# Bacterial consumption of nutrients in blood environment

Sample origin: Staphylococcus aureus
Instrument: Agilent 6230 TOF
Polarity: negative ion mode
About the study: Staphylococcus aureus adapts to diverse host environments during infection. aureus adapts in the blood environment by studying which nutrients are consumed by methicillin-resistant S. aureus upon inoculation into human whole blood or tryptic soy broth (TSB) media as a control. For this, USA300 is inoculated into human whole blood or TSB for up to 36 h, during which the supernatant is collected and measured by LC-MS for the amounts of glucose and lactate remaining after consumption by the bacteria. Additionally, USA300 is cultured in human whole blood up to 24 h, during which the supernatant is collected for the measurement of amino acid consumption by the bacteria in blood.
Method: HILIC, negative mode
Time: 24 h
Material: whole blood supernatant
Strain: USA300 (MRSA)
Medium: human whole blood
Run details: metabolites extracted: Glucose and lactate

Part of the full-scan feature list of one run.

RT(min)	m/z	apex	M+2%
10.12	250.113	8.8e3	-
10.12	282.907	8.4e3	-
10.12	450.831	6.6e3	-
10.12	919.659	6.4e3	-
10.12	700.721	6.3e3	-
10.13	212.919	3.0e4	-
10.13	448.830	1.9e4	-
10.13	194.101	1.7e4	-
10.13	198.946	1.4e4	-
10.13	220.945	1.1e4	-
10.13	380.844	9.8e3	-
10.13	275.163	6.5e3	-
10.13	561.393	6.4e3	-
10.15	461.334	1.4e4	-
10.15	242.021	6.6e3	-
10.15	204.092	6.3e3	-
10.18	301.000	2.3e4	-
10.20	340.231	7.3e3	-
10.20	202.891	6.5e3	-
10.20	674.719	5.9e3	-
10.22	920.659	8.3e3	-
10.22	251.100	7.9e3	-
10.23	438.804	6.1e3	-
10.25	301.068	1.4e4	-
10.25	744.705	6.6e3	-
10.25	66.000	6.3e3	-
10.25	424.827	6.0e3	-
10.27	138.019	1.7e4	-
10.27	1021.621	1.1e4	-
10.27	579.380	1.0e4	-
10.28	403.263	2.7e4	-
10.28	226.058	7.0e3	-
10.28	275.156	6.5e3	-
10.28	880.679	6.0e3	-
10.28	826.672	6.0e3	-
10.30	649.512	2.1e4	-
10.30	118.930	1.8e4	-
10.30	279.076	1.5e4	-
10.30	507.338	1.3e4	-
10.30	302.999	1.1e4	-
10.30	581.525	1.0e4	-
10.30	366.868	7.9e3	-
10.30	515.388	7.7e3	-
10.30	590.754	7.6e3	-
10.30	449.269	6.6e3	-
10.32	701.484	1.2e4	-
10.32	747.491	8.5e3	-
10.32	176.844	5.9e3	-
10.33	264.108	9.8e3	-
10.33	296.978	7.1e3	-
10.33	177.063	6.4e3	-
10.33	172.951	6.2e3	-
10.35	810.691	8.0e3	-
10.35	728.732	7.1e3	-
10.37	813.469	3.4e4	22
10.37	378.102	3.0e4	-
10.37	237.087	2.6e4	-
10.37	310.114	1.5e4	-
10.37	220.948	1.2e4	-
10.37	90.136	1.0e4	-
10.38	211.083	9.2e3	-
10.40	248.039	7.2e3	-
10.40	812.692	6.2e3	-
10.42	644.766	7.0e3	-
10.43	240.087	1.7e4	-
10.43	574.779	1.0e4	-
10.43	650.515	9.5e3	-
10.43	270.879	9.1e3	-
10.43	894.654	5.9e3	-
10.45	154.978	1.2e4	-
10.45	120.927	8.3e3	-
10.45	206.960	7.2e3	-
10.45	576.778	6.9e3	-
10.47	422.829	9.3e3	-
10.47	196.027	7.6e3	-
10.47	796.715	6.5e3	-
10.48	495.302	1.2e4	-
10.48	490.817	9.9e3	-
10.48	726.728	9.5e3	-
10.48	506.791	8.9e3	-
10.48	658.741	8.8e3	-
10.48	182.024	6.8e3	-
10.50	145.968	2.0e4	-
10.50	338.867	1.0e4	-
10.52	326.186	6.4e3	-
10.53	301.998	5.9e3	-
10.55	354.841	7.1e3	-
10.55	492.816	6.1e3	-
10.57	90.137	1.1e4	-
10.57	275.163	6.0e3	-
10.58	186.917	1.3e4	-
10.58	642.766	9.9e3	-
10.58	660.740	7.2e3	-
10.60	217.011	6.2e3	-
10.62	262.910	5.9e3	-
10.63	297.150	1.3e4	-
10.65	302.099	1.3e4	-
10.65	350.896	7.3e3	-
10.65	188.915	6.7e3	-
10.65	542.827	6.4e3	-
10.65	196.025	6.0e3	-
10.67	154.974	1.3e4	-
10.67	386.057	7.0e3	-
10.68	1021.613	1.1e4	-
10.70	90.128	1.1e4	-
10.72	356.180	1.0e4	-
10.72	256.956	7.0e3	-
10.72	712.753	6.4e3	-
10.73	265.939	1.1e4	-
10.73	226.055	7.6e3	-
10.73	282.906	7.6e3	-
10.73	806.737	6.3e3	-
10.75	340.067	6.0e3	-
10.77	220.949	1.2e4	-
10.77	206.962	7.1e3	-
10.77	820.724	6.0e3	-
10.78	366.138	1.5e4	-
10.78	480.133	6.9e3	-
10.78	362.942	6.7e3	-
10.80	260.997	9.9e3	-
10.82	239.016	2.7e4	-
10.82	266.935	1.6e4	-
10.82	298.151	1.2e4	-
10.82	418.883	7.4e3	-
10.82	286.030	7.3e3	-
10.82	251.099	5.9e3	-
10.83	223.049	1.1e4	-
10.83	253.094	7.2e3	-
10.83	296.976	7.0e3	-
10.85	321.082	2.4e4	-
10.85	211.079	7.1e3	-
10.85	159.063	5.9e3	-
10.87	223.044	1.1e4	-
10.87	340.064	6.8e3	-
10.87	157.009	6.4e3	-
10.88	226.052	7.9e3	-
10.88	570.831	6.2e3	-
10.90	182.988	1.1e4	-
10.92	558.804	9.2e3	-
10.92	1038.002	8.0e3	-
10.92	746.780	6.0e3	-
10.93	856.747	7.3e3	-
10.95	154.973	1.5e4	-
10.95	351.091	7.1e3	-
10.98	218.937	3.3e4	-
10.98	696.773	6.1e3	-
11.00	1022.638	7.5e3	-
11.00	262.909	6.6e3	-
11.00	846.726	6.2e3	-
11.02	269.085	1.0e4	-
11.02	772.789	9.3e3	-
11.02	204.089	7.6e3	-
11.02	790.761	6.6e3	-
11.03	337.076	2.6e4	-
11.03	840.769	6.2e3	-
11.05	397.080	1.1e4	-
11.05	269.088	1.1e4	-
11.07	557.268	6.7e3	-
11.08	155.005	8.6e3	-
11.10	678.802	1.1e4	-
11.10	694.777	9.4e3	-
11.10	756.803	6.3e3	-
11.12	696.780	6.7e3	-
11.12	764.763	5.9e3	-
11.13	688.827	1.2e4	-
11.15	468.895	2.2e4	-
11.15	672.845	8.1e3	-
11.15	217.014	7.2e3	-
11.17	296.099	1.5e4	-
11.17	626.791	1.0e4	-
11.17	57.976	9.9e3	-
11.17	762.329	9.1e3	-
11.18	1021.618	1.1e4	-
11.18	542.830	1.1e4	-
11.18	476.842	6.4e3	-
11.20	610.816	1.2e4	-
11.22	364.087	3.2e4	-
11.22	647.267	2.4e4	47
11.22	748.313	2.2e4	44
11.22	620.843	1.6e4	-
11.22	657.296	1.5e4	-
11.22	758.343	1.1e4	-
11.22	746.790	7.4e3	-
11.22	628.791	7.2e3	-
11.22	712.336	6.8e3	-
11.22	612.816	6.5e3	-
11.22	256.903	6.2e3	-
11.23	406.855	1.0e4	-
11.25	762.764	8.0e3	-
11.25	756.814	7.3e3	-
11.27	145.967	1.5e4	-
11.27	90.138	1.3e4	-
11.27	732.319	9.4e3	-
11.27	600.790	6.0e3	-
11.28	164.955	6.1e3	-
11.28	256.902	6.0e3	-
11.30	682.327	1.6e4	-
11.30	254.904	1.3e4	-
11.30	474.843	9.6e3	-
11.30	796.316	6.8e3	-
11.30	310.115	6.5e3	-
11.32	378.102	3.0e4	-
11.33	250.966	8.1e3	-
11.37	262.089	1.8e4	-
11.37	340.068	7.5e3	-
11.38	268.054	2.0e4	-
11.38	775.324	1.4e4	42
11.38	155.059	1.3e4	-
11.38	265.941	1.1e4	-
11.38	339.216	1.1e4	-
11.40	239.042	1.3e4	-
11.40	296.977	6.5e3	-
11.42	331.086	1.0e4	-
11.42	216.018	7.3e3	-
11.43	181.976	2.7e4	-
11.43	96.969	2.1e4	-
11.43	145.972	1.8e4	-
11.45	279.076	1.4e4	-
11.45	526.856	9.6e3	-
11.45	198.954	9.5e3	-
11.45	194.100	6.6e3	-
11.47	86.986	3.2e4	-
11.47	182.985	1.2e4	-
11.47	331.083	9.8e3	-
11.47	1037.998	9.3e3	-
11.48	578.865	6.1e3	-
11.50	104.953	2.5e4	-
11.50	90.133	1.4e4	-
11.50	604.868	1.1e4	-
11.50	730.814	7.0e3	-
11.50	152.992	6.9e3	-
11.50	240.932	6.5e3	-
11.50	544.830	6.0e3	-
11.52	312.170	8.3e3	-
11.53	267.056	2.1e4	-
11.53	536.883	1.9e4	-
11.53	199.069	1.4e4	-
11.53	458.868	1.1e4	-
11.55	322.893	1.4e4	-
11.55	452.921	1.3e4	-
11.55	198.958	9.8e3	-
11.55	594.842	9.3e3	-
11.55	672.853	9.3e3	-
11.55	662.825	7.4e3	-
11.55	442.894	7.3e3	-
11.55	284.007	7.3e3	-
11.55	680.802	6.1e3	-
11.57	1021.650	1.3e4	-
11.57	284.011	6.9e3	-
11.57	392.883	6.7e3	-
11.57	303.000	5.9e3	-
11.58	213.939	2.6e4	-
11.58	390.881	1.2e4	-
11.58	164.954	7.1e3	-
11.58	120.928	6.9e3	-
11.58	301.994	6.3e3	-
11.60	217.015	8.6e3	-
11.60	340.064	7.3e3	-
11.60	214.958	7.3e3	-
11.60	240.929	6.8e3	-
11.60	219.959	6.8e3	-
11.60	588.885	6.7e3	-
11.60	127.986	6.1e3	-
11.62	339.219	1.3e4	-
11.62	176.842	1.1e4	-
11.63	286.027	2.4e4	-
11.63	124.990	1.9e4	-
11.63	306.919	1.3e4	-
11.63	235.032	8.9e3	-
11.63	374.907	7.4e3	-
11.63	443.129	7.2e3	-
11.65	307.150	3.3e4	-
11.65	194.973	2.6e4	-
11.65	112.039	2.4e4	-
11.65	223.045	2.1e4	-
11.65	238.931	1.8e4	-
11.65	271.955	1.4e4	-
11.65	297.151	1.4e4	-
11.65	421.145	1.3e4	-
11.65	203.054	1.1e4	-
11.65	288.946	1.1e4	-
11.65	89.024	1.0e4	-
11.65	375.137	9.2e3	-
11.65	344.992	8.7e3	-
11.65	251.097	7.5e3	-
11.65	360.987	7.3e3	-
11.65	433.021	7.1e3	-
11.65	568.995	6.6e3	-
11.67	283.009	2.6e4	-
11.67	318.116	2.3e4	-
11.67	143.981	2.2e4	-
11.67	206.960	2.2e4	-
11.67	156.962	2.1e4	-
11.67	297.045	1.8e4	-
11.67	160.955	1.5e4	-
11.67	339.216	1.4e4	-
11.67	90.137	1.4e4	-
11.67	349.061	1.3e4	-
11.67	334.932	1.2e4	-
11.67	159.063	1.2e4	-
11.67	365.035	1.1e4	-
11.67	417.046	1.1e4	-
11.67	205.966	9.5e3	-
11.67	501.007	9.5e3	-
11.67	295.044	9.4e3	-
11.67	154.058	9.1e3	-
11.67	250.128	8.8e3	-
11.67	191.101	7.4e3	-
11.67	485.033	6.5e3	-
11.67	242.099	6.5e3	-
11.67	111.006	6.3e3	-
11.67	333.934	6.2e3	-
11.67	636.982	6.1e3	-
11.68	213.944	2.4e4	-
11.68	220.954	1.9e4	-
11.68	172.947	1.8e4	-
11.68	286.951	1.7e4	-
11.68	226.046	1.2e4	-
11.68	157.007	1.2e4	-
11.68	248.040	1.0e4	-
11.68	182.987	1.0e4	-
11.68	224.996	8.9e3	-
11.68	289.056	8.1e3	-
11.68	92.928	7.3e3	-
11.70	311.167	3.2e4	-
11.70	203.966	1.2e4	-
11.70	111.863	1.2e4	-
11.70	192.973	1.0e4	-
11.70	178.945	1.0e4	-
11.72	325.183	2.9e4	-
11.72	274.176	2.1e4	-
11.72	176.945	1.3e4	-
11.72	217.018	1.3e4	-
11.72	192.938	1.0e4	-
11.72	222.954	9.9e3	-
11.72	517.256	7.3e3	-
11.72	224.949	7.2e3	-
11.72	336.930	5.9e3	-
11.73	182.029	2.8e4	-
11.73	135.970	2.4e4	-
11.73	549.079	2.3e4	24
11.73	493.016	1.5e4	-
11.73	178.841	1.4e4	-
11.73	290.942	1.0e4	-
11.73	446.901	6.7e3	-
11.73	352.917	6.1e3	-
11.75	136.863	2.1e4	-
11.75	605.142	9.7e3	-
11.75	63.988	7.3e3	-
11.75	462.878	6.1e3	-
11.77	159.977	3.4e4	-
11.77	190.928	2.8e4	-
11.77	291.166	2.6e4	-
11.77	294.952	2.0e4	-
11.77	134.948	1.8e4	-
11.77	148.951	1.6e4	-
11.77	189.931	8.1e3	-
11.77	162.939	6.1e3	-
11.78	119.946	3.2e4	-
11.78	264.147	3.0e4	40
11.78	103.976	2.6e4	-
11.78	160.975	2.6e4	-
11.78	172.940	2.4e4	-
11.78	272.957	2.4e4	-
11.78	153.973	2.1e4	-
11.78	121.944	1.2e4	-
11.78	182.892	8.5e3	-
11.78	150.948	7.3e3	-
11.78	398.908	6.3e3	-
11.80	180.896	2.2e4	-
11.80	495.303	1.5e4	-
11.80	216.939	1.0e4	-
11.80	128.877	8.4e3	-
11.80	984.994	6.6e3	-
11.80	340.943	6.1e3	-
11.82	424.908	1.1e4	-
11.82	402.914	9.2e3	-
11.82	320.891	7.8e3	-
11.82	330.923	7.7e3	-
11.82	158.846	6.0e3	-
11.83	164.835	1.9e4	-
11.83	126.880	1.3e4	-
11.83	278.910	8.5e3	-
11.83	259.948	8.1e3	-
11.83	174.861	7.7e3	-
11.83	243.947	7.3e3	-
11.83	524.846	7.2e3	-
11.83	237.983	6.1e3	-
11.85	1038.009	7.8e3	-
11.85	136.904	7.5e3	-
11.85	658.820	6.2e3	-
11.87	544.844	1.1e4	-
11.88	718.303	1.1e4	52
11.88	508.870	9.1e3	-
11.88	191.944	6.9e3	-
11.88	592.836	6.9e3	-
11.88	696.789	6.0e3	-
11.88	430.866	6.0e3	-
11.90	440.886	1.8e4	-
11.90	528.863	7.2e3	-
